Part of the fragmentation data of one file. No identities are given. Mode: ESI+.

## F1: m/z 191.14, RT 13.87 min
Peak m/z:
183.09 173.99 173.00 170.55 162.09 158.90 155.63 154.95 148.05 146.98 145.95 133.95 132.87 107.88 104.96 102.91 62.82
Abundance:
0.03 0.23 0.30 0.03 0.03 0.16 1.00 0.07 0.08 0.30 0.19 0.09 0.15 0.53 0.07 0.03 0.03

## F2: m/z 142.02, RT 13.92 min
Peak m/z:
130.46 129.95 129.37 124.00 123.01 120.50 109.96 108.95 98.95 97.96 96.99 95.99 94.90 85.00 80.91 75.00 68.92 59.91
Abundance:
0.09 0.19 1.00 0.24 0.86 0.02 0.05 0.08 0.04 0.02 0.08 0.03 0.30 0.03 0.03 0.03 0.12 0.04

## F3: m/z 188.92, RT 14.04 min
Peak m/z:
170.98 161.09 152.90 145.00 144.00 143.00 123.96 119.91 71.95
Abundance:
1.00 0.03 0.34 0.03 0.13 0.10 0.19 0.13 0.06

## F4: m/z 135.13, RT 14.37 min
Peak m/z:
116.99 116.01 98.05 88.96 85.84 80.91 72.91
Abundance:
0.56 0.20 0.04 0.16 1.00 0.07 0.02

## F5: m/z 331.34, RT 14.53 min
Peak m/z:
314.12 313.14 312.19 303.23 299.27 287.13 285.13 273.05 272.13 271.13 269.32 255.13 253.09 243.05 240.23 219.09 203.05 193.02
Abundance:
0.14 0.59 0.10 0.05 0.02 0.15 0.18 0.89 0.07 0.16 0.05 0.13 0.09 0.05 1.00 0.03 0.16 0.18

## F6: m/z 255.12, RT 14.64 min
Peak m/z:
237.09 236.13 223.10 213.13 197.09 196.05 195.07 186.95 182.92 181.00 173.04 172.09 138.98 137.00 127.00 124.92 122.95
Abundance:
0.74 0.22 0.36 0.09 0.04 0.08 0.22 1.00 0.55 0.41 0.26 0.04 0.30 0.13 0.04 0.43 0.25

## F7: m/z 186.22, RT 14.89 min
Peak m/z:
169.04 168.09 167.04 155.00 153.00 104.88 98.86 73.99 68.86
Abundance:
1.00 0.05 0.13 0.06 0.48 0.39 0.03 0.15 0.03

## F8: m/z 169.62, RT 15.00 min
Peak m/z:
152.01 150.91 141.02 137.01 133.03 127.00 125.00 124.05 123.04 110.96 108.86 98.96 94.96 90.90 68.95
Abundance:
0.09 1.00 0.07 0.08 0.03 0.03 0.03 0.04 0.61 0.03 0.26 0.07 0.09 0.02 0.05

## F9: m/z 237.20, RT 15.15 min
Peak m/z:
220.01 218.98 218.14 205.04 202.96 201.13 195.09 193.06 191.05 178.96 176.92 169.05 163.02 161.05 159.00 142.99 136.96 124.87 122.97 110.95 109.04 100.91
Abundance:
0.10 0.71 0.12 0.08 0.14 0.27 0.09 0.18 0.12 0.74 1.00 0.10 0.09 0.08 0.16 0.15 0.12 0.07 0.36 0.10 0.08 0.07

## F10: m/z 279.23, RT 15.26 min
Peak m/z:
261.15 260.13 236.22 235.09 234.10 233.14 222.09 220.99 220.10 219.08 217.04 205.05 201.00 191.05 179.05 164.99 123.00
Abundance:
0.50 0.14 0.03 0.06 0.05 0.15 0.05 1.00 0.04 0.13 0.07 0.10 0.11 0.31 0.07 0.04 0.05

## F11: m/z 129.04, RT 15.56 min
Peak m/z:
125.82 123.30 116.91 114.41 111.98 110.99 109.95 100.96 97.01 85.94 84.00 82.95 74.01 68.95
Abundance:
0.57 0.67 0.47 0.28 0.67 1.00 0.24 0.18 0.16 0.17 0.04 0.26 0.15 0.21

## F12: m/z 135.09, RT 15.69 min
Peak m/z:
123.28 116.97 116.01 88.95 85.96 80.95 72.97 72.09
Abundance:
0.08 0.72 0.24 0.34 1.00 0.12 0.13 0.02

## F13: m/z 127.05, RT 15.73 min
Peak m/z:
114.82 114.31 109.96 108.86 108.00 99.00 94.95 84.93 80.92 68.96
Abundance:
0.05 0.07 0.02 1.00 0.05 0.06 0.03 0.17 0.12 0.03

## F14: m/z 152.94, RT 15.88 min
Peak m/z:
147.32 146.65 138.45 137.89 135.00 133.99 125.91 124.96 120.92 111.00 109.00 95.00 93.02 88.94 68.94
Abundance:
0.05 0.82 0.02 0.31 0.50 1.00 0.02 0.12 0.62 0.28 0.02 0.07 0.15 0.66 0.37

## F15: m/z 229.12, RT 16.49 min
Peak m/z:
211.06 210.09 197.01 196.05 184.95 183.08 168.95 161.04 154.87 126.91 124.91 110.90 107.93
Abundance:
0.29 0.07 0.23 0.08 0.04 0.08 0.09 0.04 0.04 0.07 1.00 0.09 0.19

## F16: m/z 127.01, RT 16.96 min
Peak m/z:
114.53 108.87 107.96 98.99 94.95 84.95 82.95 80.93 68.91 57.00
Abundance:
0.09 1.00 0.06 0.10 0.06 0.20 0.02 0.12 0.05 0.04

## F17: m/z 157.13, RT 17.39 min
Peak m/z:
140.01 138.98 138.03 124.86 112.95 111.86 110.96 109.88 102.03 96.91 78.83 73.97
Abundance:
0.05 0.08 0.02 0.35 0.02 0.36 0.05 0.44 0.03 0.03 1.00 0.06

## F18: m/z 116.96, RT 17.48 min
Peak m/z:
100.02 98.01 71.91 70.96 69.92 58.00
Abundance:
1.00 0.30 0.10 0.05 0.38 0.02

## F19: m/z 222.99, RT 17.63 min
Peak m/z:
205.10 204.09 194.09 191.03 179.00 178.00 176.98 166.09 165.01 164.08 163.05 124.95
Abundance:
0.34 0.46 0.05 1.00 0.08 0.05 0.22 0.05 0.16 0.05 0.09 0.08

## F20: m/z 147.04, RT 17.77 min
Peak m/z:
129.99 129.00 128.09 118.96 85.93 71.95 68.91
Abundance:
1.00 0.40 0.14 0.65 0.31 0.07 0.04

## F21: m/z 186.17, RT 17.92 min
Peak m/z:
169.02 168.03 167.05 155.04 154.00 152.99 107.87 104.89 98.87 74.00 68.99
Abundance:
1.00 0.06 0.15 0.02 0.04 0.45 0.02 0.20 0.02 0.10 0.05

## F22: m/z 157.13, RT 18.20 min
Peak m/z:
139.99 139.00 128.00 124.85 123.97 111.94 110.99 109.90 102.00 78.91 74.02
Abundance:
0.07 0.08 0.02 0.85 0.04 0.32 0.06 0.87 0.09 1.00 0.07

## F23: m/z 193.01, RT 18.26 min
Peak m/z:
176.00 174.99 174.05 161.04 156.79 151.05 149.91 149.00 147.96 146.91 134.98 132.96 118.91 114.00 107.90 68.91
Abundance:
0.13 0.24 0.14 0.10 0.28 0.05 0.02 0.02 0.05 0.02 1.00 0.19 0.09 0.13 0.07 0.03

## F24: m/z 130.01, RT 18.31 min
Peak m/z:
111.97 111.00 73.89 56.96
Abundance:
0.12 0.03 1.00 0.12

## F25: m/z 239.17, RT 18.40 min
Peak m/z:
222.10 221.09 220.06 207.08 194.18 193.08 181.99 181.04 180.04 179.03 165.05 158.04 156.04 151.05 139.00 133.05 124.96 122.96 110.87
Abundance:
0.09 1.00 0.18 0.29 0.02 0.39 0.28 0.45 0.14 0.27 0.05 0.17 0.05 0.06 0.03 0.18 0.06 0.16 0.18

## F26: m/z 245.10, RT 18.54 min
Peak m/z:
227.06 226.18 217.09 213.09 201.13 176.00 163.01 140.91 110.93 94.96
Abundance:
1.00 0.19 0.05 0.18 0.11 0.05 0.19 0.04 0.62 0.28

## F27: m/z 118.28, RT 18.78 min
Peak m/z:
105.87 101.03 99.92 73.99 71.94
Abundance:
0.06 0.12 1.00 0.02 0.12

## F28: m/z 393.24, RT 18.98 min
Peak m/z:
375.17 374.24 349.18 348.23 347.19 346.17 336.28 335.21 334.27 333.25 332.22 331.21 319.19 305.24 293.15 290.26 281.15 279.15 277.18 262.14 221.05 149.03
Abundance:
0.83 0.33 0.18 0.07 0.10 0.05 0.05 1.00 0.27 0.31 0.07 0.08 0.05 0.16 0.09 0.14 0.47 0.11 0.04 0.06 0.04 0.10

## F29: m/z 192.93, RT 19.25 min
Peak m/z:
175.02 174.01 161.00 156.83 148.00 134.98 133.00 124.00 118.92 114.01
Abundance:
0.36 0.22 0.10 0.33 0.03 1.00 0.13 0.03 0.14 0.28

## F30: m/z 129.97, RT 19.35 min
Peak m/z:
112.00 110.99 83.91 73.87 56.92
Abundance:
0.15 0.07 0.03 1.00 0.12

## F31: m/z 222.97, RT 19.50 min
Peak m/z:
206.09 205.07 204.14 191.04 179.04 176.92 166.04 165.03 164.05 163.06 124.94 123.00
Abundance:
0.05 0.31 0.24 0.67 0.10 1.00 0.04 0.11 0.04 0.18 0.05 0.03

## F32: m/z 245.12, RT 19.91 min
Peak m/z:
229.27 228.13 227.03 226.13 213.05 209.01 201.09 200.02 199.10 187.02 182.81 176.91 175.99 173.05 167.02 162.96 140.95 134.95 124.91 110.81 94.93 82.91
Abundance:
0.10 0.17 1.00 0.31 0.31 0.10 0.19 0.12 0.11 0.22 0.42 0.10 0.14 0.07 0.34 0.17 0.25 0.13 0.09 0.88 0.36 0.09

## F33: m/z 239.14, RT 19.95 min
Peak m/z:
222.11 220.97 220.14 207.09 195.05 194.08 193.05 182.04 181.05 180.04 179.05 178.09 165.00 158.00 153.02 151.04 138.95 133.00 124.91 122.94 110.94
Abundance:
0.12 1.00 0.10 0.33 0.09 0.06 0.29 0.16 0.42 0.08 0.32 0.05 0.12 0.10 0.13 0.11 0.09 0.06 0.10 0.24 0.32

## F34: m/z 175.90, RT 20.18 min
Peak m/z:
159.04 157.99 156.96 147.00 130.96 129.96 115.97 114.04 62.82 59.95
Abundance:
0.03 0.69 1.00 0.06 0.07 0.17 0.33 0.03 0.06 0.37

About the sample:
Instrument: LTQ FT
Method: nanoDESI, m/z 100-500
Run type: blank
Dataset: Microbial Sea Water Aerosol Wafer Collection NanoDESI-MS (CAICE)
Accession: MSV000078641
